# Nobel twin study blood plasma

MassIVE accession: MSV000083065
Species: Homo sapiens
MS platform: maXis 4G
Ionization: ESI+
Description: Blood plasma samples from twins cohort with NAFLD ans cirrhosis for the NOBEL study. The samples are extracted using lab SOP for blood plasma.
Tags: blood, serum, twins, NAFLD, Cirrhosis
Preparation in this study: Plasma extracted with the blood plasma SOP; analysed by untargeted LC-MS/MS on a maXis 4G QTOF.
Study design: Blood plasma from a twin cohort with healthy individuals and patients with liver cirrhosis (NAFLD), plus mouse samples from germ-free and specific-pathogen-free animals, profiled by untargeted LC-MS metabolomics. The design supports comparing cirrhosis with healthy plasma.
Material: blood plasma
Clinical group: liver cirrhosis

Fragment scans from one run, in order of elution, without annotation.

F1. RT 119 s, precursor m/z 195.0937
mass/charge  INTENSITY
=========================
119.017      6
123.043      8
124.115      13
134.928      7
135.046      15
136.070      18
138.066      21
159.087      8
167.996      8
170.954      7
172.075      9
176.084      10
177.134      7
195.091      100

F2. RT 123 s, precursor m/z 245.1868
mass/charge  INTENSITY
=========================
86.096       100
101.057      7
132.109      11
166.084      7
172.065      8
181.987      8
191.993      8
203.974      7
205.011      7
210.141      8
220.952      9
226.123      8
242.180      7
245.190      73

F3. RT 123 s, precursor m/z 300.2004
mass/charge  INTENSITY
=========================
95.089       9
123.115      9
143.094      11
157.986      13
193.140      34
202.109      10
211.098      15
216.129      12
222.113      14
232.016      10
250.156      21
277.048      10
279.026      13
300.202      100

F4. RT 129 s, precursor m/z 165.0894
mass/charge  INTENSITY
=========================
115.976      18
122.961      9
123.095      11
135.947      10
142.033      12
145.046      15
149.151      5
152.963      7
154.062      11
165.090      100

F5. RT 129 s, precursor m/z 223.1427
mass/charge  INTENSITY
=========================
92.059       6
121.027      8
139.116      10
144.088      9
149.024      34
164.997      8
168.916      7
177.053      8
180.948      10
183.020      8
207.040      7
211.054      6
219.140      11
223.143      100

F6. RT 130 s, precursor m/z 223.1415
mass/charge  INTENSITY
=========================
85.027       5
97.969       9
129.053      6
149.021      11
159.969      6
175.015      6
178.056      8
180.101      7
182.971      6
184.988      5
190.991      6
206.055      6
207.060      8
223.143      100

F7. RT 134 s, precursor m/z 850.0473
mass/charge  INTENSITY
=========================
185.952      9
236.942      4
246.914      4
299.926      7
317.937      6
319.919      4
543.961      6
657.968      4
675.981      12
676.971      4
808.009      100
809.008      17
809.999      8
850.043      16

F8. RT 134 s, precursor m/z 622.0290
mass/charge  INTENSITY
=========================
204.972      3
225.932      3
229.921      2
246.921      3
247.935      4
248.916      2
274.929      3
289.939      2
292.925      2
333.957      3
351.958      3
352.945      2
540.004      12
622.030      100

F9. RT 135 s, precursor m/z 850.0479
mass/charge  INTENSITY
=========================
245.942      8
246.918      5
277.956      7
319.927      6
431.980      4
461.003      6
532.707      4
543.973      6
563.965      11
675.980      16
695.991      7
807.999      100
809.004      6
850.040      10

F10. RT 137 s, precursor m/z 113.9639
mass/charge  INTENSITY
=========================
90.944       7
113.965      100

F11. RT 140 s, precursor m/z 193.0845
mass/charge  INTENSITY
=========================
105.033      10
121.025      13
121.075      10
135.045      28
139.008      9
148.078      10
151.096      9
157.038      13
162.009      13
172.037      13
172.955      10
173.047      11
177.055      11
193.083      100

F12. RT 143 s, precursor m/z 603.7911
mass/charge  INTENSITY
=========================
120.081      38
175.119      30
198.099      11
220.071      11
232.900      10
244.094      12
302.099      13
403.170      18
445.248      13
457.938      11
542.947      12
574.289      27
600.339      16
603.795      100

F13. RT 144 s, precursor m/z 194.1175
mass/charge  INTENSITY
=========================
80.055       9
86.094       10
97.030       11
123.008      21
138.065      29
151.070      15
152.089      15
154.122      7
160.972      12
165.093      7
170.975      18
177.118      16
194.121      100

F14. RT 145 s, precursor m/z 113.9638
mass/charge  INTENSITY
=========================
90.949       7
113.965      100

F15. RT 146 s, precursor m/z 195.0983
mass/charge  INTENSITY
=========================
113.963      20
124.906      14
134.976      11
135.052      14
137.056      20
138.062      23
139.062      13
154.895      11
172.989      14
179.091      24
181.985      14
190.001      11
192.039      11
195.098      100

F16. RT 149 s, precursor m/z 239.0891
mass/charge  INTENSITY
=========================
120.990      5
139.964      4
143.042      5
158.111      7
165.133      6
174.969      6
181.126      5
197.000      7
215.003      4
216.049      4
221.081      7
221.242      16
239.089      100

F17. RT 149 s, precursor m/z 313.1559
mass/charge  INTENSITY
=========================
120.082      100
120.150      8
121.085      29
137.054      7
166.089      24
202.925      7
207.109      8
241.203      8
263.172      7
267.159      10
271.049      10
295.093      8
311.146      9
313.152      58

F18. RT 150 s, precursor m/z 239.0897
mass/charge  INTENSITY
=========================
118.064      11
120.078      14
122.033      12
123.041      14
127.116      11
134.966      14
137.132      11
149.012      13
172.080      12
189.013      12
197.986      19
221.159      18
221.228      11
239.093      100

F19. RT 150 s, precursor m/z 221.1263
mass/charge  INTENSITY
=========================
85.066       9
93.068       9
146.069      15
149.024      13
150.027      10
174.094      7
177.037      7
179.005      7
190.047      7
194.115      28
203.092      9
210.965      7
216.956      9
221.130      100

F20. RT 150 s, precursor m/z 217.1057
mass/charge  INTENSITY
=========================
76.024       23
109.103      24
111.080      28
123.079      30
128.939      20
131.002      19
169.106      20
172.136      27
177.009      26
194.987      25
199.142      100
201.094      25
212.959      17
217.110      96

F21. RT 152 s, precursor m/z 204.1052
mass/charge  INTENSITY
=========================
81.071       8
100.114      8
113.963      10
115.059      9
118.051      10
121.066      13
143.002      10
158.975      10
161.914      9
180.059      14
187.079      22
188.075      11
201.038      11
204.103      100

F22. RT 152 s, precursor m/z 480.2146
mass/charge  INTENSITY
=========================
132.079      18
137.054      22
181.074      17
199.088      17
211.095      35
225.023      19
267.113      45
312.156      19
338.921      18
357.164      23
374.091      20
376.183      18
418.189      22
480.208      100

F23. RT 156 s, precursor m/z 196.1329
mass/charge  INTENSITY
=========================
79.056       24
81.069       24
124.993      30
132.964      25
135.044      39
137.096      27
138.052      30
138.069      24
150.977      25
154.120      46
161.094      29
168.949      42
172.049      34
196.136      100

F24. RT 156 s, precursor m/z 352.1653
mass/charge  INTENSITY
=========================
77.004       8
120.082      100
121.085      22
122.085      7
123.113      6
146.059      6
184.010      7
188.072      49
189.077      9
205.096      51
207.097      6
235.095      7
251.058      6
352.169      67

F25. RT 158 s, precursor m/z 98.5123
mass/charge  INTENSITY
=========================
78.001       32
87.004       100
96.007       18

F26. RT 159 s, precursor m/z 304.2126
mass/charge  INTENSITY
=========================
85.028       30
97.099       13
99.081       13
104.015      17
111.120      15
145.054      20
198.040      16
205.002      14
216.846      13
221.966      14
238.046      15
243.063      16
261.069      18
304.215      100

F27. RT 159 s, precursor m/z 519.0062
mass/charge  INTENSITY
=========================
195.076      17
237.071      22
314.352      18
321.096      18
329.165      19
397.673      17
400.106      19
421.939      19
433.934      16
451.493      24
498.497      100
499.187      21
507.499      84
519.005      17

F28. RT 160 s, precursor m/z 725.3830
mass/charge  INTENSITY
=========================
128.103      18
149.019      20
197.070      16
317.013      17
348.798      19
467.019      27
470.864      17
472.989      16
474.738      21
492.914      17
555.155      19
577.444      19
722.254      17
725.390      100

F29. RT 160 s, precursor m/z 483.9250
mass/charge  INTENSITY
=========================
86.097       69
112.086      10
130.065      20
132.082      11
132.103      100
159.089      46
170.059      9
185.086      11
239.115      28
245.190      12
309.686      13
350.180      12
379.248      10
395.216      9

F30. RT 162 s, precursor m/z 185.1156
mass/charge  INTENSITY
=========================
84.958       10
95.084       3
102.972      3
106.944      3
107.095      3
112.981      3
141.958      4
149.132      3
153.062      3
158.996      3
160.971      5
170.082      3
182.954      3
185.115      100

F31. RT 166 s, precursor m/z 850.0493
mass/charge  INTENSITY
=========================
205.953      5
245.937      11
246.920      8
283.151      5
359.939      5
451.955      6
523.982      5
550.907      5
675.989      6
693.989      6
790.006      5
808.008      100
809.016      19
850.050      23

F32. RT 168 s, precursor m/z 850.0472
mass/charge  INTENSITY
=========================
224.917      4
226.124      4
319.935      6
327.110      5
386.166      5
432.955      4
523.952      4
571.163      5
576.151      4
675.986      9
714.848      5
807.998      100
808.995      12
810.008      6

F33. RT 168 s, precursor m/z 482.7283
mass/charge  INTENSITY
=========================
86.094       18
110.076      14
132.102      22
265.074      10
279.112      16
296.151      15
338.085      11
345.209      11
350.126      11
381.140      11
432.242      11
437.514      15
438.975      12
482.728      100

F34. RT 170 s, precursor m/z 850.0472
mass/charge  INTENSITY
=========================
86.095       4
227.926      8
248.909      4
275.043      5
319.930      6
371.333      5
543.970      7
590.006      5
675.971      7
690.309      6
693.981      5
807.995      100
809.004      15
810.001      5

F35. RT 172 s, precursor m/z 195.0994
mass/charge  INTENSITY
=========================
102.951      12
115.052      8
127.000      6
131.069      9
135.006      11
135.040      26
138.168      12
154.970      9
160.978      7
195.098      100

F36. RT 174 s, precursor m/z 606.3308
mass/charge  INTENSITY
=========================
82.947       10
86.104       12
159.091      11
212.150      10
228.163      9
251.021      11
251.155      9
365.162      12
476.243      8
484.246      14
531.784      12
540.783      26
594.333      10
606.327      100

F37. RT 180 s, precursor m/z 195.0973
mass/charge  INTENSITY
=========================
80.946       68
93.070       67
119.088      63
122.048      68
134.073      65
134.963      70
135.038      100
153.054      85
154.112      63
159.108      59
161.137      63
180.104      74
181.098      81
189.041      74

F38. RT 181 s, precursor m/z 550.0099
mass/charge  INTENSITY
=========================
151.046      21
177.097      24
263.146      24
373.975      20
403.053      23
498.995      24
507.492      26
507.995      20
509.505      30
518.506      34
519.006      30
526.996      100
527.996      23
531.491      22

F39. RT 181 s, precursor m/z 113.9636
mass/charge  INTENSITY
=========================
95.086       10
99.005       11
113.963      100

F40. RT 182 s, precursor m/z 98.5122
mass/charge  INTENSITY
=========================
87.005       100
96.007       18

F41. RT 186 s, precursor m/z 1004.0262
mass/charge  INTENSITY
=========================
149.018      12
213.073      12
256.913      11
556.495      14
566.683      10
595.787      14
784.360      10
824.106      10
860.419      10
874.065      10
922.005      9
938.022      9
942.090      12
943.999      100

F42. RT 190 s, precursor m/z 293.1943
mass/charge  INTENSITY
=========================
157.053      14
171.070      26
193.122      17
194.085      47
211.129      25
212.099      31
220.133      47
230.106      100
231.112      23
248.115      66
257.111      18
280.196      12
289.198      13
293.191      29

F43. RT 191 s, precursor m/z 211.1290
mass/charge  INTENSITY
=========================
77.039       9
80.990       9
85.064       9
89.058       10
105.031      38
117.994      8
126.999      14
144.002      11
149.060      100
149.138      8
150.062      17
188.965      9
206.757      11
211.126      8

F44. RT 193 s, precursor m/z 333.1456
mass/charge  INTENSITY
=========================
101.025      13
146.097      14
174.090      19
188.104      13
191.082      25
202.106      15
215.112      20
216.105      21
262.184      13
269.128      15
291.129      13
291.213      14
331.209      67
333.148      100

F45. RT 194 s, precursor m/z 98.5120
mass/charge  INTENSITY
=========================
78.000       16
80.993       11
85.026       31
87.003       100
96.009       67

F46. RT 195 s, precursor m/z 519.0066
mass/charge  INTENSITY
=========================
133.085      16
135.044      16
198.016      18
211.063      18
217.078      17
240.892      16
299.921      16
330.044      20
407.003      15
421.100      21
475.041      15
498.497      78
507.491      100
517.249      18

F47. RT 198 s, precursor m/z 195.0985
mass/charge  INTENSITY
=========================
93.071       12
95.067       9
107.048      12
135.044      10
154.124      8
155.029      10
172.972      9
173.000      8
179.025      17
195.096      100

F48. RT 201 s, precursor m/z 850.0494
mass/charge  INTENSITY
=========================
227.926      4
245.938      4
248.917      5
301.115      4
343.115      6
349.005      4
517.490      5
675.975      7
678.552      4
790.911      6
808.008      100
809.000      13
841.876      4
850.051      20

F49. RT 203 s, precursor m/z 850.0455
mass/charge  INTENSITY
=========================
214.082      4
227.923      5
245.934      7
247.936      5
411.931      7
431.943      5
655.983      7
664.617      4
668.024      5
675.974      6
676.372      5
807.999      100
808.993      11
810.014      8

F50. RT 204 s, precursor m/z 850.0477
mass/charge  INTENSITY
=========================
121.030      4
129.984      4
161.033      5
228.934      5
245.938      6
246.916      5
248.919      5
285.118      9
433.206      4
563.966      6
675.971      5
807.999      100
808.999      16
850.043      17

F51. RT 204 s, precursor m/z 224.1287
mass/charge  INTENSITY
=========================
91.053       14
112.989      13
133.039      20
134.020      18
141.958      14
149.028      17
177.055      36
183.103      18
188.128      14
188.964      12
196.093      16
207.033      14
219.018      19
224.128      100

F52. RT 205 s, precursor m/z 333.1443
mass/charge  INTENSITY
=========================
148.078      16
198.076      17
212.099      17
231.114      30
242.102      15
255.115      60
256.116      12
283.112      18
287.133      13
291.122      11
301.124      69
302.113      14
315.136      40
333.148      100

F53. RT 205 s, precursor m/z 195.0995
mass/charge  INTENSITY
=========================
84.939       13
97.990       15
123.041      11
129.899      8
135.002      6
135.047      40
152.943      15
154.972      11
155.058      12
159.124      14
164.062      18
177.048      11
185.036      16
195.098      100

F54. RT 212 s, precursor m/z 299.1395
mass/charge  INTENSITY
=========================
85.102       15
131.053      19
156.988      15
190.089      16
212.142      19
223.094      22
225.103      22
234.115      18
239.086      16
242.093      20
248.126      14
277.096      18
284.114      28
299.137      100

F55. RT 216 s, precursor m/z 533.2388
mass/charge  INTENSITY
=========================
120.980      13
172.942      13
293.167      15
338.173      14
357.205      58
387.197      14
396.097      17
399.666      18
493.279      15
498.494      21
498.997      15
511.006      14
531.687      28
533.232      100

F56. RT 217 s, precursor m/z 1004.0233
mass/charge  INTENSITY
=========================
168.035      10
227.178      11
288.152      12
304.126      11
305.025      10
457.013      12
458.025      11
464.212      15
492.222      10
516.303      12
773.921      10
774.720      10
943.999      100
944.991      17

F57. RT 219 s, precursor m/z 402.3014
mass/charge  INTENSITY
=========================
99.046       6
115.051      4
128.043      5
139.075      11
140.997      5
165.995      4
203.056      4
217.090      5
267.161      5
287.142      4
290.040      5
300.909      4
317.059      4
402.301      100

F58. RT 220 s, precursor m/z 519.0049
mass/charge  INTENSITY
=========================
151.040      20
190.106      18
207.111      14
236.969      14
322.968      14
425.063      16
425.115      17
447.010      15
498.492      25
498.995      24
501.083      17
507.495      100
508.011      30
516.290      16

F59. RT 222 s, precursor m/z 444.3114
mass/charge  INTENSITY
=========================
124.112      5
131.070      5
156.074      5
217.843      6
226.155      6
231.098      9
299.143      35
300.025      6
316.119      6
327.095      8
371.142      5
405.127      5
436.725      5
444.311      100

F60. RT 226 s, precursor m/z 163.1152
mass/charge  INTENSITY
=========================
93.039       9
103.057      7
114.967      6
123.081      5
127.091      8
139.032      8
145.103      15
160.071      10
163.115      100
